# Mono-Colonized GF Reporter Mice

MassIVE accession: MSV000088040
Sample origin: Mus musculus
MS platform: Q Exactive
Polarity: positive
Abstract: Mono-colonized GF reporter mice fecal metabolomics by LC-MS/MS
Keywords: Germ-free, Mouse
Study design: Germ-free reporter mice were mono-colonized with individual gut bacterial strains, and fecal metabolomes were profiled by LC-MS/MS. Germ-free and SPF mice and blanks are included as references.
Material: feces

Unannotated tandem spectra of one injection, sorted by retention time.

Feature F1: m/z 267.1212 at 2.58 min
pic 50.010 / 45; pic 77.081 / 51; pic 80.948 / 61; pic 83.060 / 47; pic 91.888 / 70; pic 91.890 / 88; pic 93.070 / 116; pic 99.045 / 58; pic 111.867 / 49; pic 119.085 / 53; pic 121.065 / 54; pic 123.081 / 66; pic 125.060 / 53; pic 161.096 / 76; pic 167.107 / 73; pic 178.050 / 57; pic 251.164 / 58; pic 267.121 / 999

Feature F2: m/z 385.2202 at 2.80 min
pic 51.017 / 54; pic 69.991 / 54; pic 70.065 / 93; pic 72.081 / 57; pic 84.081 / 92; pic 86.097 / 197; pic 97.049 / 70; pic 120.081 / 73; pic 182.050 / 121; pic 194.050 / 203; pic 253.015 / 70; pic 311.327 / 69; pic 342.184 / 82; pic 385.220 / 999

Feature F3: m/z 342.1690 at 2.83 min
pic 69.070 / 51; pic 70.066 / 59; pic 84.081 / 92; pic 86.096 / 58; pic 123.042 / 57; pic 126.128 / 46; pic 181.084 / 74; pic 183.064 / 79; pic 233.128 / 72; pic 241.095 / 42; pic 242.115 / 98; pic 255.121 / 107; pic 292.881 / 45; pic 302.353 / 44; pic 307.331 / 44; pic 315.679 / 47; pic 325.224 / 83; pic 342.168 / 999

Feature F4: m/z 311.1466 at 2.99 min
pic 80.948 / 38; pic 86.096 / 37; pic 91.888 / 38; pic 95.086 / 41; pic 123.080 / 31; pic 125.130 / 28; pic 154.086 / 51; pic 168.101 / 32; pic 181.084 / 36; pic 194.073 / 32; pic 230.758 / 34; pic 249.146 / 49; pic 292.174 / 42; pic 295.078 / 39; pic 303.852 / 35; pic 311.147 / 999

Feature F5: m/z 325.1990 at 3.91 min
pic 81.070 / 67; pic 91.889 / 50; pic 97.065 / 49; pic 116.977 / 47; pic 121.101 / 58; pic 123.081 / 101; pic 123.844 / 40; pic 159.117 / 48; pic 171.116 / 48; pic 175.171 / 41; pic 202.122 / 45; pic 325.199 / 999
